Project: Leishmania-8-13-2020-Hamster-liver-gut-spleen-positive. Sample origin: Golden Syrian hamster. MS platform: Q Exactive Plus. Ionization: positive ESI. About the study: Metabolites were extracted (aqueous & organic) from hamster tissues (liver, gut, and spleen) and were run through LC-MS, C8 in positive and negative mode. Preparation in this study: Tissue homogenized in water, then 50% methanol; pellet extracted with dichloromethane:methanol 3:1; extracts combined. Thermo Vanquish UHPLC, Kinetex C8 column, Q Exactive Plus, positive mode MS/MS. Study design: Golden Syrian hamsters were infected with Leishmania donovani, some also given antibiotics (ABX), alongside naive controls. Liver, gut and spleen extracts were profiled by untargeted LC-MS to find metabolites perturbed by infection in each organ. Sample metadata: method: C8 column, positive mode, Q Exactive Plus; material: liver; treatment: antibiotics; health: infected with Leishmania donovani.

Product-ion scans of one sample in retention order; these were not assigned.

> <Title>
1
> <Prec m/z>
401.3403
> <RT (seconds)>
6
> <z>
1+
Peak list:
(53.964 53);
(57.071 55);
(69.071 110);
(79.055 58);
(81.070 250);
(83.086 68);
(91.055 62);
(93.070 106);
(95.086 219);
(105.069 69);
(107.086 133);
(109.102 130);
(121.101 63);
(123.121 60);
(131.086 57);
(135.117 60);
(157.102 77);
(171.117 68);
(175.112 94);
(187.148 61);
(199.149 62);
(218.966 53);
(282.116 57);
(325.186 62);
(340.701 61);
(367.886 58);
(383.330 181);
(401.340 1000)

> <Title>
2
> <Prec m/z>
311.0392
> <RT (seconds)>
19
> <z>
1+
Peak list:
(62.982 30);
(70.066 61);
(74.097 38);
(84.081 28);
(106.951 25);
(112.896 162);
(114.893 72);
(140.068 102);
(142.948 40);
(156.042 123);
(158.040 25);
(158.922 101);
(164.029 47);
(164.930 434);
(169.986 534);
(174.896 124);
(175.002 1000);
(175.024 25);
(180.904 67);
(181.979 42);
(185.960 359);
(191.040 271);
(196.878 197);
(198.876 49);
(199.990 72);
(212.852 369);
(214.126 30);
(282.864 37)

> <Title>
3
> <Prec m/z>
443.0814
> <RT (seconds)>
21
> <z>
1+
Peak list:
(70.066 17);
(78.018 14);
(86.097 33);
(104.107 115);
(120.072 12);
(134.934 13);
(140.069 14);
(146.983 14);
(152.817 15);
(164.930 22);
(169.986 26);
(174.896 108);
(175.002 272);
(179.049 13);
(180.904 28);
(185.960 19);
(186.912 12);
(196.878 70);
(198.877 12);
(206.055 14);
(212.851 74);
(221.019 46);
(244.012 14);
(280.092 89);
(280.907 13);
(296.066 98);
(307.043 1000);
(322.970 22)

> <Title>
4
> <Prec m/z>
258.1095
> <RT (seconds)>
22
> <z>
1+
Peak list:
(60.081 83);
(71.074 19);
(86.097 165);
(98.984 23);
(104.107 1000);
(125.000 228);
(126.066 13);
(140.068 25);
(141.072 24);
(184.073 102);
(258.110 332)

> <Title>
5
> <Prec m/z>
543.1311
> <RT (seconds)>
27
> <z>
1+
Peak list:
(56.923 44);
(66.884 41);
(137.046 136);
(159.028 82);
(235.227 44);
(283.018 237);
(347.033 51);
(516.449 56);
(543.132 1000)

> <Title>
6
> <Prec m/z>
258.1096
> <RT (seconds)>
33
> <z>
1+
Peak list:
(60.082 81);
(71.074 17);
(86.097 168);
(98.985 25);
(104.107 1000);
(125.000 233);
(184.073 121);
(258.110 309)

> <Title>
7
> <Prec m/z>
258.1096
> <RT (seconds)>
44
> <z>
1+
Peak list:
(60.081 83);
(71.074 16);
(86.097 181);
(98.984 22);
(104.107 1000);
(125.000 211);
(184.073 108);
(258.110 299)

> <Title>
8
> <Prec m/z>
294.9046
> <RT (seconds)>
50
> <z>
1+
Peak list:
(55.055 19);
(57.071 23);
(67.055 19);
(69.071 35);
(81.070 39);
(83.086 19);
(84.045 20);
(84.082 27);
(93.070 21);
(95.086 27);
(97.102 26);
(109.102 22);
(118.086 41);
(120.081 40);
(142.948 48);
(154.942 44);
(155.106 19);
(159.028 50);
(172.952 67);
(173.912 57);
(191.923 256);
(245.226 36);
(252.920 24);
(253.878 212);
(271.859 44);
(271.889 1000);
(289.900 126);
(294.903 30)

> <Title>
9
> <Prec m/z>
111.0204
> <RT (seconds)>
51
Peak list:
(55.018 12);
(55.055 34);
(56.965 14);
(57.936 13);
(65.039 10);
(68.050 28);
(70.066 11);
(77.013 13);
(78.999 30);
(82.053 40);
(83.050 45);
(83.061 77);
(88.005 1000);
(93.070 11);
(94.029 23);
(97.010 648);
(100.011 40);
(106.015 51)

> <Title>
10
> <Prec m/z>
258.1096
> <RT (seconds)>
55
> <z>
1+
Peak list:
(58.066 14);
(60.081 65);
(70.066 12);
(71.074 18);
(86.097 163);
(98.984 26);
(104.107 1000);
(125.000 240);
(140.068 27);
(141.072 24);
(184.073 120);
(234.978 14);
(240.096 17);
(258.110 323)

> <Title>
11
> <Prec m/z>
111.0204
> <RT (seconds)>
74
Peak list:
(55.055 14);
(56.965 13);
(57.935 13);
(67.990 15);
(68.050 12);
(77.013 12);
(78.999 31);
(82.053 18);
(83.050 20);
(83.061 39);
(88.005 1000);
(94.029 11);
(97.010 705);
(100.011 44);
(106.015 42)

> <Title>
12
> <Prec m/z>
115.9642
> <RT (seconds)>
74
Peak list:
(56.050 12);
(56.966 23);
(57.935 11);
(70.066 1000);
(71.050 22);
(74.024 12);
(74.061 21);
(74.938 131);
(75.027 14);
(88.048 14);
(88.076 25);
(92.949 75);
(93.037 50);
(98.060 24);
(110.959 11);
(115.964 49)

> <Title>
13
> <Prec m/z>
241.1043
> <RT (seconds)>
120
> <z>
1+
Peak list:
(55.055 70);
(57.071 75);
(67.055 156);
(69.034 76);
(69.070 118);
(70.066 106);
(71.050 67);
(71.086 70);
(72.081 90);
(79.055 107);
(81.070 94);
(84.045 91);
(84.081 134);
(86.097 65);
(93.070 89);
(95.086 98);
(107.086 60);
(110.071 79);
(121.101 84);
(129.103 60);
(135.081 67);
(194.917 62);
(205.086 62);
(205.194 60);
(217.934 123);
(223.095 64);
(223.206 86);
(241.104 1000)

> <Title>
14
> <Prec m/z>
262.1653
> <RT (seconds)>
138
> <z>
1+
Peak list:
(57.071 141);
(73.029 29);
(87.045 352);
(129.091 1000);
(262.165 104)

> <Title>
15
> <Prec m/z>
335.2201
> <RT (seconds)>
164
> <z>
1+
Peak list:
(55.055 79);
(67.055 277);
(69.070 123);
(79.055 190);
(81.034 122);
(81.070 223);
(83.050 86);
(91.055 228);
(93.070 163);
(95.049 144);
(95.086 166);
(105.070 212);
(107.049 188);
(107.086 91);
(109.065 73);
(109.101 129);
(117.070 121);
(119.086 203);
(121.065 73);
(131.085 86);
(133.101 91);
(137.046 88);
(147.081 77);
(151.112 250);
(161.096 134);
(299.200 81);
(317.210 190);
(335.219 1000)

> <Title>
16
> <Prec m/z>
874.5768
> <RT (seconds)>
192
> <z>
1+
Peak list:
(70.066 14);
(71.074 42);
(72.081 11);
(84.081 13);
(86.097 403);
(98.984 36);
(104.107 37);
(125.000 242);
(184.048 12);
(184.073 1000);
(185.077 28);
(506.361 10);
(691.450 27);
(815.445 36);
(856.569 24);
(874.577 72)

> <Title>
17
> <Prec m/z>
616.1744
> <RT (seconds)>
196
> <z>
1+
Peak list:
(57.070 14);
(61.907 53);
(67.054 17);
(69.070 10);
(71.086 11);
(81.033 9);
(81.069 23);
(83.085 9);
(86.097 47);
(89.059 11);
(91.054 11);
(95.085 14);
(104.106 26);
(124.999 14);
(184.073 61);
(467.096 10);
(468.105 28);
(469.109 16);
(470.121 10);
(482.120 36);
(483.126 123);
(484.134 15);
(496.133 18);
(497.142 345);
(498.150 561);
(543.148 15);
(557.163 792);
(616.176 1000)

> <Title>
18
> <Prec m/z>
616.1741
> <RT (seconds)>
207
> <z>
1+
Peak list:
(57.071 11);
(61.904 12);
(61.908 39);
(67.055 16);
(69.071 9);
(71.086 16);
(79.055 10);
(81.034 10);
(81.070 21);
(83.086 13);
(86.097 20);
(93.071 12);
(95.086 11);
(109.064 9);
(184.074 29);
(468.104 32);
(469.110 12);
(470.121 11);
(482.119 42);
(483.126 141);
(484.133 10);
(496.138 9);
(497.142 354);
(498.150 553);
(543.147 11);
(557.163 786);
(557.252 16);
(616.176 1000)

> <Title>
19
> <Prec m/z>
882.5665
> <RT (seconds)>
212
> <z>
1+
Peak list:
(71.074 29);
(86.097 293);
(98.985 26);
(104.107 21);
(125.000 184);
(184.073 1000);
(222.089 39);
(373.112 12);
(578.383 11)

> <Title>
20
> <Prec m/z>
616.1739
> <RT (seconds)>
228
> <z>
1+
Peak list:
(61.904 13);
(61.908 37);
(67.055 17);
(69.070 10);
(79.055 10);
(81.070 18);
(86.097 10);
(95.086 17);
(105.098 10);
(154.883 9);
(168.030 9);
(184.073 11);
(239.025 9);
(430.080 10);
(468.104 29);
(469.112 19);
(482.120 41);
(483.128 108);
(496.139 12);
(497.142 335);
(498.150 493);
(543.145 10);
(557.074 21);
(557.163 809);
(557.254 17);
(616.176 1000)

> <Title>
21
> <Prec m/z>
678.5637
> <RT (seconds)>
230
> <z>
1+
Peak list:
(55.055 29);
(57.071 24);
(59.050 18);
(60.081 44);
(67.055 31);
(69.070 27);
(71.073 19);
(71.086 23);
(79.055 27);
(81.070 43);
(86.097 278);
(91.055 15);
(93.070 46);
(95.086 43);
(98.985 32);
(104.107 23);
(105.070 16);
(107.086 25);
(109.101 23);
(121.101 13);
(125.000 178);
(135.116 16);
(179.143 33);
(184.073 1000);
(277.215 73);
(339.288 53);
(351.251 49);
(615.497 129)

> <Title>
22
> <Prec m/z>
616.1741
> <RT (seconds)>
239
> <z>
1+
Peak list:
(61.907 58);
(94.122 44);
(118.075 44);
(340.111 51);
(416.035 57);
(482.113 59);
(483.125 117);
(497.142 412);
(498.150 608);
(557.163 972);
(616.175 1000)

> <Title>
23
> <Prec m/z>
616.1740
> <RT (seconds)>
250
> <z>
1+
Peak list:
(61.908 57);
(66.903 44);
(67.055 45);
(78.032 44);
(81.071 42);
(91.974 40);
(109.028 45);
(196.101 42);
(235.235 46);
(263.280 42);
(362.139 46);
(424.199 41);
(483.127 121);
(497.144 280);
(498.150 411);
(557.163 685);
(616.177 1000)

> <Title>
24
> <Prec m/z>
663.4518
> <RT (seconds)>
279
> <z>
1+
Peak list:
(55.030 26);
(57.071 502);
(75.077 16);
(91.055 68);
(93.946 18);
(107.045 19);
(147.117 66);
(153.070 23);
(192.956 19);
(233.036 47);
(251.046 155);
(296.087 21);
(327.077 1000);
(327.116 40);
(383.098 14);
(383.140 693);
(439.203 850);
(495.193 39);
(495.265 580);
(551.246 36);
(551.328 617);
(607.296 40);
(607.391 690);
(663.449 200)

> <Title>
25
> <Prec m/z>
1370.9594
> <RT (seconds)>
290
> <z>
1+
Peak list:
(138.860 35);
(179.852 43);
(206.135 45);
(251.047 113);
(325.351 45);
(327.077 777);
(328.082 227);
(383.140 315);
(384.144 105);
(394.173 53);
(426.726 49);
(439.204 600);
(440.204 277);
(495.265 984);
(496.269 547);
(506.460 49);
(517.556 62);
(551.329 145);
(552.332 108);
(607.391 235);
(608.391 196);
(663.452 975);
(664.456 1000);
(708.505 163);
(709.508 225)

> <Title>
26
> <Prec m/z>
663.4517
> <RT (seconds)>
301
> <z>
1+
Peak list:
(55.030 46);
(57.071 482);
(63.957 29);
(69.984 32);
(80.098 40);
(91.055 35);
(95.086 31);
(147.117 77);
(193.142 40);
(251.047 84);
(327.078 1000);
(383.140 560);
(439.203 641);
(485.230 40);
(495.265 517);
(551.328 550);
(607.392 625);
(663.451 155)

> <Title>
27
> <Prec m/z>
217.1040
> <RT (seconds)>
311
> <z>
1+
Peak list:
(54.035 55);
(56.050 49);
(70.066 53);
(95.060 48);
(108.056 42);
(110.071 53);
(122.072 49);
(135.067 102);
(137.046 54);
(137.082 49);
(149.082 53);
(150.920 39);
(175.099 75);
(176.092 99);
(199.074 39);
(217.103 1000)

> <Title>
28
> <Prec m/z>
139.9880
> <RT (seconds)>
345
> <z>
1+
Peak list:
(57.936 323);
(74.097 30);
(75.946 15);
(98.962 104);
(116.972 1000);
(126.968 14);
(139.988 224)

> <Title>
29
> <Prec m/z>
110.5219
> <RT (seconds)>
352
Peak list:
(57.936 12);
(72.938 47);
(77.999 109);
(78.999 36);
(87.005 1000);
(88.005 516);
(90.948 26);
(96.010 142);
(97.010 344);
(99.014 34);
(106.015 24)

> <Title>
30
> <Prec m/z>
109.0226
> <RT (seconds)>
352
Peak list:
(65.993 12);
(67.055 19);
(67.996 14);
(70.942 29);
(71.941 22);
(74.998 40);
(77.002 123);
(81.070 14);
(86.007 1000);
(88.953 22);
(89.009 14);
(95.012 127);
(98.014 181);
(106.963 10);
(109.023 133)

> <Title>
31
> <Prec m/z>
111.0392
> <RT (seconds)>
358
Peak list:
(56.965 20);
(57.935 16);
(67.991 14);
(69.994 14);
(72.938 12);
(78.999 35);
(83.061 10);
(87.004 127);
(88.005 1000);
(89.007 12);
(96.010 12);
(97.010 664);
(98.962 15);
(99.014 48);
(100.011 175);
(106.015 38)

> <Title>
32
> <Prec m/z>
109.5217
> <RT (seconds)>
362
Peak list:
(72.938 31);
(77.999 111);
(86.007 47);
(87.004 1000);
(90.948 19);
(96.010 130)

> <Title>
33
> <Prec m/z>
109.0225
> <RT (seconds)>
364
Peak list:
(67.055 19);
(67.996 11);
(70.942 29);
(71.941 10);
(74.998 23);
(77.002 108);
(86.007 1000);
(88.953 23);
(95.012 131);
(98.014 57);
(109.023 81)

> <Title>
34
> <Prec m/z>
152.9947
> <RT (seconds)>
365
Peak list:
(55.055 23);
(56.965 30);
(70.942 750);
(79.055 34);
(83.050 68);
(88.005 45);
(88.953 293);
(89.002 242);
(93.070 37);
(97.010 32);
(98.008 138);
(100.015 31);
(102.022 29);
(106.963 32);
(107.086 22);
(110.035 229);
(111.020 26);
(111.044 53);
(111.969 1000);
(112.018 170);
(113.964 22);
(117.960 55);
(125.060 27);
(128.046 47);
(129.979 372);
(130.017 48);
(135.970 35);
(152.995 202)

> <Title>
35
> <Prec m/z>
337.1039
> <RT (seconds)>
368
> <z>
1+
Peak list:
(54.058 31);
(61.987 28);
(70.066 101);
(72.081 76);
(84.081 58);
(84.960 45);
(86.097 43);
(181.085 35);
(337.104 1000)

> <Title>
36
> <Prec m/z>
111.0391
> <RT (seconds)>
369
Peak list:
(56.966 44);
(57.936 14);
(60.045 21);
(72.938 20);
(77.013 23);
(77.999 17);
(78.999 39);
(79.018 19);
(83.061 10);
(86.019 11);
(87.004 163);
(88.005 1000);
(90.008 10);
(90.948 10);
(96.010 18);
(97.010 660);
(99.014 45);
(100.011 126);
(106.015 42)

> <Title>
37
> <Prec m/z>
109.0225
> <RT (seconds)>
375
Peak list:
(67.055 23);
(70.942 31);
(71.941 14);
(74.998 29);
(77.002 112);
(84.003 11);
(86.007 1000);
(88.953 21);
(89.009 11);
(95.012 132);
(98.014 75);
(109.023 44)

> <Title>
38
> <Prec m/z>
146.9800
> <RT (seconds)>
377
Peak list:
(64.928 373);
(78.997 14);
(82.938 16);
(84.045 15);
(84.081 43);
(84.960 20);
(91.055 15);
(97.008 28);
(105.954 111);
(119.068 10);
(122.019 29);
(123.964 1000);
(124.015 556);
(130.050 11);
(142.026 62);
(146.980 167)

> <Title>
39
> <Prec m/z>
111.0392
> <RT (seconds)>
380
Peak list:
(56.965 41);
(57.935 16);
(60.045 22);
(77.013 22);
(77.999 11);
(78.999 45);
(79.018 11);
(83.061 19);
(86.019 12);
(87.005 107);
(88.005 1000);
(90.948 10);
(96.010 18);
(97.010 691);
(98.962 12);
(99.013 18);
(100.011 94);
(106.015 40)

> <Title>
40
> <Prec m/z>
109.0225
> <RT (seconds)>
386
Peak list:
(67.055 58);
(70.942 27);
(71.941 11);
(74.998 22);
(77.002 102);
(79.055 15);
(81.070 34);
(82.066 11);
(84.003 16);
(86.007 1000);
(88.953 24);
(95.012 145);
(98.014 55);
(109.023 18)

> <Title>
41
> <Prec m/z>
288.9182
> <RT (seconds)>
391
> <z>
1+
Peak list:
(50.923 59);
(56.965 253);
(84.960 762);
(90.977 770);
(91.921 50);
(102.971 122);
(143.882 99);
(161.892 112);
(163.908 176);
(164.916 163);
(179.903 137);
(180.911 90);
(181.918 315);
(192.912 69);
(197.914 113);
(199.929 83);
(209.885 56);
(219.898 150);
(220.905 64);
(220.934 336);
(237.908 1000);
(247.893 148);
(255.919 188);
(265.903 686);
(276.152 63);
(288.922 109)

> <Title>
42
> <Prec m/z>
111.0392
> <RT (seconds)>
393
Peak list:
(56.965 27);
(57.935 14);
(60.045 15);
(77.013 13);
(78.999 40);
(83.061 21);
(87.004 33);
(88.005 1000);
(97.010 642);
(100.011 59);
(106.015 41)

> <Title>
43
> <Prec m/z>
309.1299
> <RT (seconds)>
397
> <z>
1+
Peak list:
(55.001 40);
(59.931 98);
(70.937 82);
(70.941 40);
(76.022 42);
(84.960 93);
(85.053 35);
(87.965 37);
(95.086 40);
(199.872 63);
(211.883 47);
(257.877 139);
(285.876 59);
(309.131 1000)

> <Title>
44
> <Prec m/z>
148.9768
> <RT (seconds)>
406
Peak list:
(53.039 31);
(62.930 12);
(65.039 24);
(77.039 13);
(79.055 27);
(81.071 18);
(85.900 11);
(93.070 24);
(95.050 60);
(95.086 14);
(105.034 1000);
(107.086 12);
(121.029 50);
(121.040 20);
(121.065 18);
(121.966 55);
(125.961 18);
(131.024 14);
(148.977 22)

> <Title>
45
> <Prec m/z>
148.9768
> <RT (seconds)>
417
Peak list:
(53.039 26);
(56.965 12);
(65.039 19);
(79.055 16);
(91.055 16);
(93.070 43);
(95.050 61);
(103.055 23);
(105.034 1000);
(107.049 17);
(121.029 37);
(121.966 44);
(125.961 19);
(130.966 15);
(131.049 12);
(148.978 17)

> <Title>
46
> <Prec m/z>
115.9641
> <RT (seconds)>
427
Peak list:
(55.055 13);
(56.966 38);
(57.936 26);
(60.045 12);
(70.029 11);
(70.066 1000);
(71.050 45);
(71.069 11);
(72.045 12);
(72.081 46);
(74.024 21);
(74.061 34);
(74.938 285);
(75.027 24);
(88.048 12);
(88.076 41);
(92.949 176);
(93.037 83);
(98.060 30);
(98.097 11);
(99.044 11);
(110.959 21);
(115.964 92)

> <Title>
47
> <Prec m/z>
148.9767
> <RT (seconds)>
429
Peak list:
(53.039 15);
(62.929 16);
(65.039 26);
(65.968 11);
(77.039 14);
(91.055 11);
(93.070 20);
(95.049 56);
(103.054 14);
(105.034 1000);
(116.000 11);
(121.029 34);
(121.039 13);
(121.065 16);
(121.966 40);
(130.966 12);
(131.024 15);
(131.049 22);
(132.965 13)

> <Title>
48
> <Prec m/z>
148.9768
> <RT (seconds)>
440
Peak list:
(53.039 20);
(55.019 17);
(62.930 13);
(65.039 30);
(77.039 13);
(93.034 15);
(93.070 23);
(95.049 49);
(105.034 1000);
(107.086 13);
(107.952 11);
(121.029 51);
(121.039 17);
(121.076 15);
(121.967 34)
